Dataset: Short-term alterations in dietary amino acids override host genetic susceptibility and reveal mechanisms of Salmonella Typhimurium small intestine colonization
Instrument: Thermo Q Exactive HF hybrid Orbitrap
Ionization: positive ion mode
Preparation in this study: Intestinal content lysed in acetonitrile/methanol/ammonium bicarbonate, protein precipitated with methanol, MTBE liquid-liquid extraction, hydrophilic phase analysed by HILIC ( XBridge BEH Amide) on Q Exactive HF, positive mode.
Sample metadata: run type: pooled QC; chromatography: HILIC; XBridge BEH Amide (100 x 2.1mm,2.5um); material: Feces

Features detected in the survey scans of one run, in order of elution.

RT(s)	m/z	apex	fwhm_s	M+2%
78	470.260	6.1e5	5	-
78	540.301	6.0e5	8	-
78	171.102	6.0e5	10	-
78	181.122	5.7e5	11	-
78	157.086	5.6e5	8	-
78	438.270	5.5e5	8	-
78	354.337	5.5e5	5	-
78	528.301	5.4e5	7	-
78	139.075	5.4e5	12	-
78	438.379	5.3e5	5	-
78	158.154	5.0e5	8	-
78	332.207	5.0e5	10	-
78	580.333	4.9e5	7	-
78	432.259	4.9e5	8	-
78	271.154	4.7e5	10	-
78	356.279	4.7e5	7	-
78	482.405	4.6e5	8	-
78	179.107	4.6e5	12	-
78	277.216	4.5e5	8	-
78	311.185	4.5e5	8	-
78	526.431	4.3e5	7	-
78	394.353	4.3e5	8	-
78	546.400	4.3e5	5	-
78	244.154	4.2e5	5	-
78	538.286	4.2e5	8	-
78	135.117	4.2e5	8	-
78	313.237	4.2e5	11	-
78	556.296	4.1e5	5	-
78	211.169	4.1e5	5	-
78	295.190	4.1e5	7	-
78	332.170	4.0e5	11	-
78	394.207	4.0e5	11	-
78	634.452	4.0e5	5	-
78	434.275	4.0e5	10	-
78	179.143	3.9e5	5	-
78	360.238	3.9e5	10	-
78	197.154	3.9e5	8	-
78	283.154	3.8e5	15	-
78	208.170	3.8e5	9	-
78	127.075	3.8e5	9	-
78	620.363	3.7e5	5	-
78	290.196	3.7e5	14	-
78	99.081	3.6e5	8	-
78	105.070	3.6e5	10	-
78	107.086	3.6e5	11	-
78	119.086	3.5e5	11	-
78	339.253	3.5e5	5	-
78	524.307	3.5e5	10	-
78	193.159	3.5e5	7	-
78	118.065	3.5e5	14	-
78	431.384	3.5e5	5	-
78	394.244	3.5e5	12	-
78	512.307	3.5e5	8	-
78	209.117	3.4e5	12	-
78	578.317	3.4e5	8	-
78	131.070	3.4e5	12	-
78	480.244	3.3e5	7	-
78	424.218	3.2e5	10	-
78	213.149	3.2e5	14	-
78	496.275	3.2e5	10	-
78	93.070	3.1e5	11	-
78	388.233	3.1e5	10	-
78	225.149	3.1e5	10	-
78	678.478	3.1e5	5	-
78	191.143	3.0e5	5	-
78	362.181	2.9e5	14	-
80	488.275	2.4e6	6	-
80	628.195	1.8e6	5	36
80	274.165	1.2e6	7	-
80	109.101	1.1e6	9	-
80	607.349	9.1e5	6	-
80	211.133	8.1e5	14	-
80	262.165	7.9e5	11	-
80	609.365	7.6e5	5	-
80	320.207	7.0e5	11	-
80	92.037	6.7e5	39	-
80	320.170	5.7e5	9	-
80	293.196	5.5e5	5	-
80	350.181	5.2e5	11	-
80	167.107	5.0e5	9	-
80	246.170	4.5e5	8	-
80	346.186	4.0e5	11	-
80	125.096	4.0e5	10	-
80	213.112	4.0e5	9	-
80	229.144	3.9e5	12	-
80	237.149	3.8e5	9	-
80	239.128	3.7e5	6	-
80	214.180	3.7e5	7	-
80	267.159	3.5e5	12	-
80	193.122	3.5e5	9	-
80	185.117	3.5e5	8	-
80	276.144	3.4e5	11	-
80	239.164	3.3e5	14	-
80	341.196	3.3e5	11	-
80	139.112	3.2e5	14	-
80	323.058	3.1e5	5	-
80	468.389	3.0e5	5	-
80	276.181	2.9e5	12	-
80	183.138	2.9e5	6	-
81	260.149	9.4e5	8	-
81	535.271	6.1e5	7	-
81	272.149	5.2e5	6	-
81	109.065	4.3e5	14	-
81	197.117	4.0e5	11	-
81	272.222	3.9e5	6	-
81	227.201	3.9e5	12	-
81	536.272	3.8e5	9	-
81	368.043	3.4e5	5	-
81	269.138	3.1e5	11	-
82	326.378	2.5e6	5	-
82	563.265	1.3e6	7	-
82	255.123	9.1e5	5	-
82	352.197	8.5e5	8	-
82	391.284	5.9e5	7	-
82	585.270	5.9e5	8	-
82	204.123	5.5e5	5	-
82	366.212	4.9e5	12	-
82	125.060	4.1e5	14	-
82	426.233	3.4e5	8	-
82	200.165	3.1e5	5	-
82	225.112	3.0e5	7	-
84	304.300	2.8e6	5	-
84	278.160	2.7e6	5	-
84	123.080	2.3e6	14	-
84	336.202	2.1e6	12	-
84	332.331	1.8e6	5	-
84	169.086	1.8e6	10	-
84	151.097	1.7e6	5	-
84	171.149	1.2e6	5	-
84	115.075	1.1e6	12	-
84	180.102	9.6e5	7	-
84	340.357	9.2e5	5	-
84	292.175	7.1e5	7	-
84	324.202	6.9e5	7	-
84	617.331	6.9e5	5	-
84	133.086	5.8e5	5	-
84	216.196	5.8e5	5	-
84	266.173	5.3e5	5	-
84	245.138	5.3e5	7	-
84	215.128	4.9e5	12	-
84	384.296	4.9e5	5	-
84	289.249	4.6e5	5	-
84	145.122	4.5e5	5	-
84	288.228	4.1e5	5	-
84	243.123	3.9e5	8	-
84	591.318	3.5e5	10	-
84	201.112	3.4e5	8	-
84	584.262	3.2e5	10	-
84	484.257	3.1e5	4	-
84	460.243	3.1e5	5	-
85	333.263	2.3e6	5	-
85	183.102	1.9e6	7	-
85	309.227	1.6e6	5	-
85	212.165	1.3e6	5	-
85	230.175	1.2e6	5	-
85	338.342	8.9e5	8	-
85	227.128	8.5e5	12	-
85	326.254	6.3e5	4	-
85	348.274	5.0e5	5	-
85	218.139	4.9e5	7	-
85	346.310	4.7e5	6	-
85	235.169	4.5e5	6	-
85	199.169	4.4e5	8	-
85	116.071	3.9e5	27	-
85	331.248	3.4e5	5	-
85	355.246	3.2e5	5	-
85	661.323	2.9e5	6	-
86	198.149	1.2e6	7	-
86	361.314	1.0e6	4	-
86	342.373	8.5e5	6	-
86	216.160	7.8e5	10	-
86	390.336	4.1e5	6	-
86	227.164	3.7e5	11	-
86	172.133	3.3e5	7	-
88	318.279	2.3e6	6	-
88	702.214	9.0e5	7	40
88	134.060	7.3e5	4	-
88	411.191	6.9e5	6	-
88	303.170	5.0e5	6	-
88	655.276	4.4e5	7	-
88	273.168	4.1e5	6	-
88	946.527	3.3e5	6	-
89	362.305	1.1e6	9	-
89	392.210	8.0e5	8	-
89	695.307	6.3e5	6	-
89	217.180	3.6e5	7	-
89	466.353	3.3e5	8	-
89	359.188	3.0e5	6	-
91	320.295	2.2e6	5	-
91	237.170	1.8e6	5	-
91	544.294	3.8e5	5	-
91	287.197	3.2e5	7	-
92	334.274	2.3e6	7	-
92	362.254	9.3e5	5	-
92	165.091	8.0e5	7	-
92	640.442	5.6e5	8	-
92	309.206	5.6e5	9	-
92	439.318	5.4e5	5	-
92	188.128	4.8e5	5	-
92	599.286	4.4e5	5	-
92	242.139	3.3e5	9	-
93	86.823	2.5e6	5	-
93	593.333	2.3e6	6	-
93	568.340	2.3e6	4	-
93	534.346	2.2e6	5	-
93	482.324	2.0e6	4	-
93	562.341	1.9e6	5	-
93	498.378	1.8e6	5	-
93	456.332	1.8e6	5	-
93	484.363	1.7e6	5	-
93	591.318	1.4e6	6	-
93	482.348	1.3e6	7	-
93	454.293	1.3e6	4	-
93	346.292	1.3e6	4	-
93	459.129	1.2e6	5	-
93	144.982	9.8e5	4	-
93	468.262	9.6e5	6	-
93	599.435	9.4e5	4	-
93	114.091	9.4e5	6	-
93	170.118	9.4e5	5	-
93	171.138	8.8e5	5	-
93	546.309	8.8e5	8	-
93	189.149	8.4e5	6	-
93	131.162	8.2e5	3	-
93	306.243	7.8e5	5	-
93	546.354	7.7e5	4	-
93	146.980	6.7e5	4	-
93	530.315	6.7e5	4	-
93	480.309	6.4e5	4	-
93	223.154	6.4e5	7	-
93	605.333	6.3e5	4	-
93	468.369	6.2e5	7	-
93	626.426	6.2e5	5	-
93	375.329	6.0e5	6	-
93	571.341	5.9e5	5	-
93	344.280	5.6e5	5	-
93	468.308	5.5e5	4	-
93	494.347	5.4e5	5	-
93	429.373	5.2e5	9	-
93	480.332	5.2e5	6	-
93	454.353	5.2e5	5	-
93	285.206	5.1e5	4	-
93	428.211	4.5e5	4	-
93	462.267	4.3e5	9	-
93	320.259	3.9e5	4	-
93	538.319	3.5e5	5	-
93	382.259	3.5e5	5	-
93	431.318	3.3e5	6	-
93	555.347	3.3e5	7	-
93	124.083	3.2e5	7	-
93	151.075	3.0e5	5	-
94	516.299	1.3e6	6	-
94	529.295	1.1e6	6	-
94	536.325	1.0e6	5	-
94	478.262	6.6e5	9	-
94	383.331	6.6e5	6	-
94	648.375	6.1e5	4	-
94	209.138	5.6e5	6	-
94	155.154	5.3e5	4	-
94	293.211	5.3e5	6	-
94	700.337	5.2e5	5	-
94	467.280	5.0e5	5	-
94	628.406	4.9e5	4	-
94	416.228	4.7e5	4	-
94	458.348	4.6e5	5	-
94	578.337	4.5e5	6	-
94	156.102	3.5e5	5	-
94	131.086	3.2e5	9	-
94	87.075	3.1e5	4	-
95	534.309	2.7e6	6	-
95	997.584	1.8e6	4	-
95	556.330	1.1e6	6	-
95	573.357	1.0e6	6	-
95	348.945	8.2e5	6	-
95	587.373	6.2e5	4	-
95	91.054	6.1e5	8	-
95	650.390	4.9e5	4	-
95	432.280	4.4e5	4	-
95	575.373	3.6e5	4	-
95	125.073	3.3e5	4	-
95	486.289	3.2e5	4	-
96	995.569	1.1e6	7	-
96	499.319	7.8e5	5	-
96	397.179	6.4e5	6	-
96	402.285	6.1e5	5	-
96	559.342	5.1e5	7	-
96	126.022	4.9e5	7	-
96	388.254	4.8e5	5	-
96	129.330	4.5e5	6	-
96	1030.607	4.3e5	5	-
96	1016.626	3.9e5	4	-
97	1013.579	1.3e6	5	25
97	556.258	4.0e5	5	-
97	526.314	3.8e5	8	-
98	503.316	1.6e6	8	-
98	245.150	8.8e5	8	-
98	522.286	7.3e5	11	-
98	126.128	3.0e5	5	-
100	272.160	8.6e5	5	-
100	250.105	3.7e5	7	-
101	273.181	9.8e5	7	-
101	536.265	4.3e5	10	-
102	97.040	3.3e5	7	-
105	594.400	2.5e6	7	-
105	363.216	5.7e5	7	-
105	599.356	4.7e5	7	-
105	776.232	4.2e5	11	-
105	622.434	3.2e5	6	-
107	144.982	5.8e5	29	-
107	626.426	4.4e5	7	-
107	325.151	3.8e5	7	-
107	777.232	3.7e5	9	33
108	598.431	2.7e6	7	-
108	86.823	1.4e6	6	-
108	534.346	7.7e5	6	-
108	86.825	6.9e5	6	-
108	484.364	6.1e5	9	-
108	346.292	4.2e5	6	-
108	640.405	4.1e5	7	-
108	436.379	3.9e5	7	-
110	456.332	1.9e6	6	-
110	234.149	1.9e6	7	-
110	612.410	1.8e6	6	-
110	97.040	1.3e6	7	-
110	466.316	5.7e5	7	-
110	401.341	4.0e5	7	-
110	656.436	3.8e5	4	-
110	595.381	3.0e5	4	-
111	492.202	2.4e6	6	-
111	269.090	1.8e6	7	-
111	292.166	1.1e6	7	-
111	430.317	1.1e6	6	-
111	711.422	7.6e5	9	-
111	155.154	7.4e5	7	-
111	297.144	6.7e5	6	-
111	643.280	6.1e5	6	-
111	228.091	4.6e5	6	-
111	396.171	4.4e5	9	-
111	514.185	3.6e5	7	-
111	491.194	3.2e5	6	-
111	245.092	3.1e5	9	-
111	442.352	2.9e5	6	-
113	291.145	1.4e6	7	-
113	428.301	8.4e5	6	-
113	548.325	8.2e5	11	-
113	642.421	6.1e5	8	-
113	744.390	3.8e5	4	-
113	641.386	3.8e5	6	-
114	480.278	1.3e6	16	-
114	369.156	3.3e5	4	-
114	444.223	3.0e5	7	-
115	300.202	2.6e6	8	4
115	256.175	2.1e6	8	-
115	614.426	1.6e6	8	8
115	344.228	1.5e6	8	-
115	388.254	1.0e6	10	-
115	283.175	9.5e5	10	-
115	212.149	9.3e5	10	-
115	432.280	8.1e5	10	-
115	476.306	5.1e5	11	-
115	480.330	3.2e5	10	-
115	133.086	3.2e5	11	-
115	240.181	2.9e5	10	-
117	329.170	9.2e5	6	-
117	493.263	6.8e5	7	-
117	438.285	3.1e5	7	-
117	257.149	2.9e5	7	-
118	362.174	6.3e5	7	-
118	239.139	4.9e5	8	-
118	520.271	4.5e5	20	-
118	343.295	3.6e5	12	-
118	468.332	3.5e5	17	-
120	593.333	1.2e6	22	-
120	628.405	4.3e5	13	-
120	575.336	3.9e5	11	-
120	298.097	3.7e5	11	-
120	89.060	3.7e5	9	-
121	151.097	2.7e6	9	-
121	568.340	1.4e6	14	-
121	168.123	8.6e5	8	-
121	456.168	6.6e5	10	-
121	400.269	5.1e5	11	-
121	248.103	3.6e5	11	-
122	79.022	1.8e6	8	-
122	550.386	1.5e6	15	-
122	529.294	7.8e5	15	-
122	782.569	4.2e5	16	-
123	544.339	2.0e6	16	-
123	548.371	1.0e6	15	-
123	546.355	9.3e5	15	-
123	591.318	9.2e5	15	-
123	623.282	6.8e5	10	11
123	546.310	2.9e5	13	-
125	534.309	2.1e6	14	-
125	516.299	1.3e6	11	-
125	279.134	5.7e5	7	-
125	139.050	5.6e5	6	-
125	116.070	5.6e5	30	-
125	648.374	5.4e5	17	-
125	121.040	5.0e5	9	-
